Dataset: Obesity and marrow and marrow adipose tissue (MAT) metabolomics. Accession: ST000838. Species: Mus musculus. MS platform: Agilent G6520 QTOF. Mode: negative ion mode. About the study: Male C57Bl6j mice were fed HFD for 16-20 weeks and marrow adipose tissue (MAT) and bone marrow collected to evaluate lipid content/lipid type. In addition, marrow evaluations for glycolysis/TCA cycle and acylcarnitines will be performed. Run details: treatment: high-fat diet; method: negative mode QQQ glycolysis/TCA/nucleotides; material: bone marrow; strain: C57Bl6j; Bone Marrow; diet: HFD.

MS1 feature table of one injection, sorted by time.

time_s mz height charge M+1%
381 534.918 1.3e3 - -
382 189.037 6.2e3 - -
382 825.603 3.5e3 - -
382 852.589 2.9e3 - -
382 176.012 2.4e3 - -
382 134.897 2.4e3 - -
382 1136.029 1.9e3 - -
382 952.532 1.4e3 - -
382 988.043 1.3e3 - -
382 944.521 1.3e3 - -
383 361.835 3.5e3 - -
383 1065.536 3.3e3 - -
383 734.676 2.7e3 - -
383 871.126 2.7e3 - -
383 1016.018 2.3e3 1 100
383 1179.451 2.1e3 - -
383 513.751 1.9e3 - -
383 453.794 1.7e3 - -
383 1048.001 1.6e3 - -
383 322.081 1.4e3 - -
383 115.023 1.3e3 - -
383 345.090 1.2e3 - -
383 1115.501 1.2e3 - -
384 301.879 4.5e3 - -
384 1119.500 3.0e3 1 60
384 916.541 2.6e3 - -
384 152.003 1.7e3 - -
384 948.527 1.7e3 - -
384 1043.998 1.7e3 - -
384 457.789 1.6e3 - -
384 739.564 1.6e3 - -
384 251.105 1.5e3 - -
384 215.071 1.4e3 - -
384 1123.495 1.2e3 - -
384 918.540 1.2e3 - -
385 976.496 5.9e3 - -
385 131.079 3.6e3 - -
385 1117.492 2.5e3 - -
385 780.092 2.5e3 - -
385 784.084 2.3e3 - -
385 1002.482 2.1e3 - -
385 397.833 2.0e3 - -
385 219.106 2.0e3 - -
385 872.118 1.9e3 - -
385 1131.939 1.7e3 1 80
385 779.090 1.5e3 - -
385 127.051 1.3e3 - -
386 854.585 4.4e3 - -
386 477.754 4.1e3 - -
386 856.583 3.8e3 - -
386 419.795 3.1e3 - -
386 826.609 3.0e3 - -
386 753.110 2.3e3 - -
386 752.112 2.2e3 - -
386 1075.978 2.1e3 - -
386 1190.896 1.9e3 - -
386 952.522 1.6e3 - -
386 573.708 1.5e3 - -
386 571.709 1.5e3 - -
386 350.111 1.4e3 - -
386 799.627 1.4e3 - -
386 954.525 1.2e3 - -
387 912.544 3.8e3 1 46
387 1028.464 2.9e3 1 77
387 827.600 2.7e3 1 71
387 978.495 2.6e3 - -
387 910.543 2.5e3 - -
387 1150.379 2.5e3 - -
387 858.580 2.5e3 - -
387 795.631 2.1e3 - -
387 1192.890 1.9e3 - -
387 754.109 1.8e3 - -
387 1034.458 1.8e3 - -
387 792.636 1.6e3 - -
387 755.106 1.5e3 - -
387 309.084 1.5e3 - -
387 479.752 1.3e3 - -
387 1115.490 1.3e3 - -
387 1164.912 1.3e3 - -
387 1189.888 1.2e3 - -
388 535.711 6.0e3 - -
388 471.762 5.6e3 - -
388 1148.378 3.4e3 - -
388 1000.475 2.3e3 - -
388 1086.423 2.1e3 - -
388 134.907 1.8e3 - -
388 1015.017 1.8e3 - -
388 898.997 1.7e3 - -
388 1087.413 1.5e3 - -
388 1193.872 1.3e3 - -
388 203.026 1.2e3 - -
389 529.721 4.3e3 - -
389 1030.460 3.9e3 1 64
389 782.089 3.7e3 1 78
389 595.668 3.3e3 - -
389 985.941 2.5e3 - -
389 1029.449 2.3e3 - -
389 768.546 1.6e3 - -
389 198.893 1.3e3 - -
390 202.054 4.0e3 - -
390 914.532 3.9e3 - -
390 781.089 3.4e3 - -
390 928.979 3.0e3 1 62
390 926.983 2.4e3 - -
390 1014.922 2.3e3 1 87
390 966.513 2.1e3 - -
390 751.113 1.6e3 - -
390 983.939 1.5e3 - -
390 1092.412 1.5e3 - -
390 1129.836 1.3e3 - -
391 587.679 4.2e3 - -
391 737.571 3.7e3 - -
391 956.957 3.3e3 1 88
391 1044.897 2.4e3 - -
391 735.573 2.4e3 - -
391 859.492 2.0e3 - -
391 925.975 1.9e3 - -
391 1013.921 1.9e3 - -
392 653.626 4.5e3 - -
392 763.551 3.6e3 - -
392 955.952 2.8e3 - -
392 861.491 2.7e3 - -
392 877.479 2.4e3 - -
392 1150.366 2.1e3 - -
392 537.710 2.1e3 - -
392 987.938 2.1e3 - -
392 766.540 1.9e3 - -
392 868.009 1.7e3 1 88
392 954.966 1.6e3 - -
392 703.601 1.6e3 - -
392 689.622 1.2e3 - -
393 825.503 5.8e3 1 37
393 939.430 2.8e3 1 80
393 911.452 2.7e3 - -
393 739.570 2.5e3 - -
393 1132.840 2.2e3 1 71
393 1102.856 2.2e3 1 88
393 855.484 2.2e3 - -
393 1190.797 1.9e3 - -
393 1160.803 1.9e3 - -
393 865.488 1.9e3 - -
393 997.393 1.8e3 - -
393 857.489 1.7e3 - -
393 256.852 1.6e3 - -
393 740.561 1.5e3 - -
393 1071.863 1.4e3 - -
394 823.509 4.7e3 1 47
394 645.639 2.9e3 - -
394 1000.379 2.7e3 - -
394 863.490 2.6e3 - -
394 829.499 2.1e3 - -
394 655.624 1.7e3 - -
394 258.849 1.5e3 - -
394 1188.793 1.4e3 - -
394 900.003 1.4e3 - -
395 765.547 6.1e3 - -
395 705.594 5.3e3 1 35
395 736.565 3.5e3 - -
395 248.839 3.2e3 - -
395 708.589 2.6e3 - -
395 1145.280 1.9e3 - -
395 713.582 1.9e3 - -
395 998.381 1.8e3 - -
395 365.138 1.4e3 - -
396 767.545 5.7e3 - -
396 941.425 4.9e3 - -
396 1001.381 4.1e3 1 50
396 1057.343 3.8e3 - -
396 769.542 3.7e3 - -
396 738.562 3.5e3 1 56
396 912.440 3.5e3 1 82
396 1175.264 3.3e3 - -
396 821.509 2.4e3 - -
396 886.465 2.3e3 - -
396 880.465 1.6e3 - -
396 1027.363 1.5e3 - -
397 943.420 4.1e3 1 51
397 827.503 3.9e3 - -
397 999.382 3.8e3 - -
397 663.073 2.9e3 - -
397 1060.337 2.5e3 - -
397 1055.342 2.4e3 - -
397 1173.259 2.2e3 - -
397 1029.358 2.1e3 - -
397 1063.331 1.9e3 - -
397 1031.359 1.9e3 - -
397 852.477 1.8e3 - -
397 891.453 1.6e3 - -
397 984.936 1.5e3 - -
397 544.624 1.3e3 - -
397 292.848 1.3e3 - -
398 723.029 3.8e3 - -
398 664.071 3.2e3 - -
398 1177.251 3.2e3 - -
398 971.392 2.5e3 - -
398 771.540 1.8e3 - -
398 482.671 1.6e3 - -
398 690.057 1.4e3 - -
398 316.808 1.4e3 - -
398 540.632 1.4e3 - -
